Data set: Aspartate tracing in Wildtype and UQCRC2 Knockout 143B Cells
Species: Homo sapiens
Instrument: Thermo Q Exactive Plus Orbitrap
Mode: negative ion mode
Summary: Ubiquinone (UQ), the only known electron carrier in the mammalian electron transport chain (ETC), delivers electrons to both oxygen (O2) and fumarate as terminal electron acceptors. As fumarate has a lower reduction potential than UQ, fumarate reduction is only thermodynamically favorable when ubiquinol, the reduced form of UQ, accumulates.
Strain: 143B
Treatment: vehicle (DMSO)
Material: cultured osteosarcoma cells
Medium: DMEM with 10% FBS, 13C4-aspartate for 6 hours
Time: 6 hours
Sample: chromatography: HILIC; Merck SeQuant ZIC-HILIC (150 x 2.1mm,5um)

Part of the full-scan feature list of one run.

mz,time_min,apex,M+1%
118.040,9.63,6.8e4,-
134.035,9.63,6.6e4,-
163.061,9.63,5.6e4,-
81.044,9.63,5.0e4,-
255.912,9.63,3.6e4,-
120.044,9.63,2.6e4,-
476.806,9.63,2.6e4,-
211.170,9.63,2.5e4,-
314.880,9.64,1.0e5,-
356.861,9.64,6.3e4,-
296.869,9.64,5.7e4,-
454.838,9.64,3.6e4,-
434.864,9.64,3.5e4,-
96.963,9.66,7.3e4,-
434.851,9.66,6.6e4,12
232.902,9.66,4.4e4,-
296.882,9.66,3.9e4,-
136.039,9.66,3.7e4,-
165.055,9.66,2.5e4,-
97.064,9.66,2.4e4,-
394.846,9.66,6.2e4,-
480.981,9.68,1.2e5,-
474.812,9.68,7.5e4,-
552.802,9.68,6.5e4,18
287.994,9.68,5.0e4,-
194.899,9.68,4.8e4,-
159.129,9.68,4.7e4,-
448.911,9.68,4.1e4,-
156.102,9.68,4.0e4,-
198.892,9.68,2.7e4,-
296.894,9.68,2.5e4,-
178.086,9.68,2.4e4,-
183.065,9.68,2.4e4,-
424.965,9.68,2.3e4,-
532.827,9.69,4.5e4,-
446.820,9.69,4.4e4,-
576.760,9.69,2.8e4,-
376.835,9.69,2.5e4,-
198.917,9.71,1.4e5,-
96.959,9.71,1.4e5,-
534.804,9.71,9.2e4,-
125.899,9.71,8.8e4,-
330.879,9.71,6.3e4,-
99.080,9.71,3.3e4,-
93.030,9.71,3.0e4,-
597.911,9.71,2.8e4,-
612.801,9.71,2.3e4,-
475.989,9.71,4.9e4,-
428.856,9.71,4.1e4,-
510.860,9.71,3.4e4,-
510.844,9.73,5.4e4,-
143.034,9.73,4.5e4,-
294.927,9.73,3.2e4,-
153.054,9.73,2.5e4,-
166.050,9.73,2.4e4,-
406.034,9.73,3.7e4,-
456.801,9.73,2.3e4,-
135.944,9.75,1.4e5,-
652.755,9.75,1.1e5,-
222.063,9.75,9.4e4,-
586.854,9.75,6.7e4,-
194.955,9.75,6.5e4,-
194.936,9.75,6.2e4,-
634.744,9.75,6.1e4,-
132.945,9.75,5.2e4,-
447.817,9.75,4.2e4,-
126.091,9.75,3.1e4,-
380.944,9.75,3.0e4,-
608.837,9.75,2.5e4,-
316.868,9.76,2.2e5,-
436.827,9.78,1.8e5,-
374.956,9.78,9.8e4,-
416.850,9.78,7.0e4,-
514.824,9.78,6.8e4,-
137.939,9.78,6.6e4,-
414.868,9.78,5.1e4,-
732.722,9.78,5.1e4,-
134.027,9.78,5.0e4,-
260.024,9.78,4.5e4,-
150.001,9.78,4.2e4,-
78.950,9.78,3.9e4,-
158.081,9.78,3.6e4,-
322.044,9.78,3.5e4,-
684.830,9.78,3.3e4,-
398.886,9.78,2.8e4,-
452.801,9.78,3.3e4,-
414.817,9.78,2.3e4,-
488.877,9.80,1.5e5,-
356.999,9.80,1.1e5,17
103.002,9.80,6.0e4,-
78.980,9.80,4.6e4,-
123.080,9.80,4.2e4,-
151.075,9.80,4.1e4,-
478.921,9.80,4.0e4,-
79.962,9.80,3.5e4,-
654.758,9.80,2.6e4,-
298.858,9.81,6.5e4,-
232.989,9.81,6.2e4,-
376.952,9.81,3.6e4,-
136.023,9.83,2.0e5,-
96.971,9.83,1.7e5,-
80.962,9.83,1.4e5,-
71.012,9.83,1.4e5,-
178.939,9.83,1.3e5,-
125.899,9.83,1.0e5,-
83.024,9.83,9.4e4,-
319.037,9.83,9.1e4,-
554.779,9.83,8.9e4,-
157.129,9.83,7.3e4,-
150.979,9.83,6.6e4,-
96.978,9.83,5.4e4,-
278.975,9.83,4.2e4,-
192.102,9.83,4.0e4,-
133.027,9.83,2.5e4,-
426.818,9.83,2.4e4,-
266.967,9.83,1.8e5,-
472.933,9.83,7.1e4,13
223.055,9.83,5.3e4,-
632.769,9.83,5.3e4,-
570.910,9.83,3.9e4,-
412.882,9.85,1.7e5,-
157.115,9.85,7.4e4,-
194.936,9.85,7.0e4,-
139.075,9.85,6.0e4,-
96.976,9.85,5.5e4,-
96.937,9.85,4.9e4,-
98.965,9.85,3.3e4,-
186.157,9.85,3.2e4,-
111.080,9.85,3.1e4,-
364.944,9.85,3.0e4,-
261.028,9.85,5.5e4,-
133.007,9.87,1.4e5,-
276.979,9.87,8.1e4,-
234.985,9.87,4.7e4,-
164.115,9.87,4.1e4,-
132.997,9.87,4.0e4,-
96.999,9.87,3.6e4,-
301.159,9.87,3.5e4,-
474.928,9.87,3.0e4,-
348.842,9.87,2.4e4,-
80.964,9.90,1.1e5,-
127.014,9.90,4.0e4,-
230.990,9.90,3.5e4,-
211.170,9.90,3.3e4,-
572.789,9.90,2.3e4,-
388.890,9.90,3.7e4,-
133.004,9.92,7.8e4,-
132.963,9.92,6.3e4,-
133.029,9.92,4.6e4,-
195.138,9.92,4.2e4,-
165.055,9.92,3.4e4,-
504.011,9.93,3.4e4,-
127.896,9.95,5.0e4,-
163.024,9.95,4.5e4,-
126.055,9.95,4.2e4,-
93.000,9.95,4.0e4,-
260.125,9.95,2.4e4,-
72.992,9.97,1.3e5,-
263.475,9.97,1.1e5,-
125.899,9.97,8.9e4,-
274.025,9.97,8.5e4,-
92.033,9.97,6.2e4,-
139.030,9.97,5.1e4,-
268.916,9.97,3.7e4,-
181.086,9.97,3.5e4,-
197.154,9.97,3.2e4,-
113.034,9.97,2.9e4,-
184.097,9.97,2.9e4,-
201.149,9.97,2.7e4,-
573.964,9.98,2.4e4,-
331.947,10.00,5.1e4,-
603.965,10.00,4.9e4,-
158.081,10.00,4.2e4,-
105.033,10.00,3.5e4,-
724.914,10.00,3.4e4,-
254.936,10.00,3.1e4,-
167.057,10.00,3.1e4,-
232.939,10.00,2.5e4,-
481.166,10.00,3.0e4,21
308.098,10.00,2.5e4,-
238.976,10.02,1.8e5,-
308.992,10.02,5.2e4,-
118.040,10.02,4.6e4,-
237.980,10.02,4.4e4,-
274.141,10.02,3.7e4,-
290.981,10.02,3.6e4,-
143.034,10.02,3.4e4,-
105.044,10.02,3.1e4,-
529.955,10.02,6.8e4,25
625.934,10.04,1.3e5,31
723.911,10.04,1.2e5,-
83.024,10.04,1.0e5,-
134.046,10.04,8.0e4,-
279.035,10.04,7.7e4,-
118.012,10.04,7.4e4,-
387.010,10.04,4.7e4,-
127.002,10.04,3.9e4,-
495.182,10.04,3.8e4,42
164.985,10.04,3.7e4,-
90.026,10.04,3.4e4,-
90.932,10.04,2.6e4,-
386.969,10.05,3.5e4,-
647.915,10.05,2.5e4,-
133.020,10.07,6.9e4,-
120.055,10.07,6.0e4,-
545.968,10.07,5.7e4,24
141.018,10.07,5.4e4,-
91.029,10.07,5.1e4,-
181.059,10.07,4.5e4,-
162.048,10.07,3.1e4,-
363.124,10.07,2.8e4,-
472.836,10.07,2.4e4,-
423.161,10.07,1.4e5,25
298.156,10.07,3.6e4,-
321.063,10.09,1.1e5,16
157.115,10.09,7.8e4,-
312.172,10.09,7.6e4,-
394.846,10.09,7.6e4,-
219.014,10.09,4.5e4,-
198.892,10.09,4.3e4,-
152.070,10.09,4.2e4,-
379.955,10.09,3.9e4,-
111.080,10.09,3.3e4,-
189.003,10.12,1.9e5,-
297.152,10.12,1.9e5,-
96.959,10.12,1.4e5,-
507.992,10.12,1.2e5,-
528.959,10.12,1.1e5,-
203.066,10.12,9.8e4,-
263.976,10.12,3.6e4,-
320.067,10.12,3.0e4,-
104.034,10.12,2.9e4,-
225.061,10.12,2.6e4,-
97.148,10.12,2.5e4,-
278.981,10.12,4.0e4,-
627.933,10.12,2.6e4,-
392.903,10.12,2.6e4,-
277.033,10.14,1.8e5,-
139.006,10.14,1.1e5,-
157.128,10.14,7.6e4,-
299.014,10.14,7.4e4,-
99.007,10.14,5.0e4,-
95.024,10.14,5.0e4,-
316.954,10.14,4.8e4,-
499.900,10.14,4.6e4,-
501.877,10.14,4.3e4,-
395.129,10.14,4.0e4,-
116.034,10.14,4.0e4,-
336.875,10.14,3.9e4,-
421.911,10.14,3.6e4,-
136.995,10.14,3.5e4,-
99.019,10.14,3.1e4,-
256.910,10.14,3.0e4,-
77.968,10.14,3.0e4,-
663.024,10.14,2.5e4,-
281.978,10.14,1.5e5,-
535.037,10.14,1.3e5,-
369.010,10.14,4.7e4,-
341.945,10.14,3.8e4,-
569.060,10.16,1.4e5,-
125.899,10.16,1.1e5,-
409.145,10.16,9.3e4,-
296.869,10.16,7.1e4,-
437.176,10.16,6.6e4,-
96.965,10.16,5.6e4,-
565.001,10.16,5.4e4,-
219.035,10.16,5.1e4,-
237.902,10.16,4.0e4,-
255.912,10.16,4.0e4,-
405.000,10.16,3.4e4,-
181.086,10.16,3.1e4,-
745.893,10.16,2.9e4,-
339.199,10.17,2.0e5,-
491.085,10.17,2.6e4,-
236.096,10.17,2.4e4,-
327.180,10.17,2.4e4,-
326.187,10.19,1.0e5,-
406.004,10.19,8.4e4,-
312.463,10.19,3.6e4,-
195.138,10.19,3.4e4,-
100.039,10.19,3.1e4,-
198.904,10.19,3.0e4,-
201.037,10.19,2.9e4,-
265.148,10.19,1.9e5,15
314.880,10.19,1.3e5,-
170.996,10.21,2.1e5,-
197.894,10.21,1.4e5,-
194.900,10.21,6.8e4,-
114.934,10.21,5.8e4,-
340.203,10.21,4.5e4,-
108.020,10.21,4.2e4,-
323.028,10.21,4.0e4,-
176.889,10.21,3.7e4,-
99.080,10.21,3.0e4,-
500.971,10.21,2.6e4,-
156.935,10.21,2.6e4,-
282.020,10.22,7.5e4,27
303.960,10.22,7.1e4,-
587.030,10.22,5.4e4,-
570.062,10.22,4.8e4,-
317.098,10.22,3.1e4,-
323.934,10.22,3.0e4,-
401.924,10.22,2.9e4,-
149.008,10.24,1.4e5,-
179.883,10.24,8.6e4,-
272.000,10.24,8.1e4,-
226.995,10.24,6.0e4,-
163.061,10.24,5.6e4,-
401.937,10.24,5.2e4,-
119.034,10.24,2.6e4,-
685.007,10.26,8.5e4,17
289.115,10.26,8.0e4,-
110.974,10.26,5.5e4,-
151.075,10.26,5.2e4,-
170.118,10.26,4.6e4,-
354.838,10.26,4.4e4,-
108.020,10.26,3.1e4,-
214.189,10.26,3.0e4,-
186.157,10.26,2.7e4,-
308.978,10.27,2.6e4,-
125.899,10.29,9.9e4,-
157.116,10.29,7.2e4,-
105.018,10.29,4.1e4,-
109.028,10.29,3.6e4,-
221.117,10.29,3.4e4,-
184.097,10.29,3.4e4,-
100.039,10.31,3.5e4,-
193.064,10.31,3.4e4,-
130.058,10.31,2.9e4,-
536.069,10.31,2.5e4,-
454.838,10.33,3.3e4,-
132.029,10.36,2.1e5,-
319.043,10.36,1.1e5,8
152.985,10.36,6.2e4,-
133.065,10.36,3.4e4,-
144.065,10.36,3.3e4,-
157.131,10.36,3.0e4,-
349.054,10.38,1.1e5,18
156.102,10.38,3.6e4,-
119.034,10.38,3.2e4,-
190.054,10.38,3.1e4,-
284.910,10.38,3.0e4,-
109.028,10.38,2.6e4,-
481.000,10.39,2.6e4,-
356.999,10.41,1.3e5,-
120.044,10.41,2.9e4,-
191.107,10.41,2.8e4,-
416.966,10.41,2.6e4,-
523.057,10.41,2.5e4,-
132.055,10.43,1.6e5,-
362.050,10.43,8.7e4,14
136.050,10.43,5.3e4,-
91.029,10.43,5.1e4,-
92.024,10.43,4.5e4,-
158.081,10.43,4.1e4,-
426.084,10.43,4.1e4,-
136.039,10.43,4.1e4,-
105.044,10.43,3.9e4,-
489.076,10.43,3.5e4,-
616.262,10.43,2.9e4,-
141.018,10.43,2.8e4,-
423.042,10.44,2.6e4,-
87.044,10.46,2.1e5,-
629.274,10.46,9.3e4,35
83.024,10.46,6.7e4,-
136.042,10.46,6.6e4,-
358.947,10.46,5.3e4,-
179.048,10.46,4.9e4,-
120.055,10.46,4.9e4,-
378.981,10.46,4.6e4,-
307.096,10.46,3.3e4,-
126.055,10.46,3.2e4,-
97.064,10.46,2.5e4,-
443.016,10.46,9.8e4,-
563.113,10.46,6.9e4,21
601.243,10.46,3.5e4,34
403.008,10.48,1.3e5,21
80.964,10.48,1.2e5,-
157.129,10.48,8.8e4,-
314.893,10.48,8.0e4,-
615.259,10.48,7.0e4,-
118.950,10.48,6.6e4,-
545.102,10.48,4.3e4,-
569.238,10.48,3.4e4,-
181.086,10.48,3.4e4,-
274.961,10.48,3.2e4,-
461.027,10.48,3.0e4,-
165.055,10.48,2.9e4,-
476.958,10.48,2.7e4,-
473.081,10.48,2.6e4,-
289.086,10.48,2.6e4,-
476.821,10.48,2.5e4,-
501.227,10.48,2.5e4,-
98.023,10.50,2.0e5,-
179.019,10.50,3.7e4,-
643.290,10.50,3.7e4,46
156.138,10.50,2.6e4,-
186.157,10.50,2.5e4,-
241.059,10.50,2.5e4,-
426.011,10.51,2.8e4,-
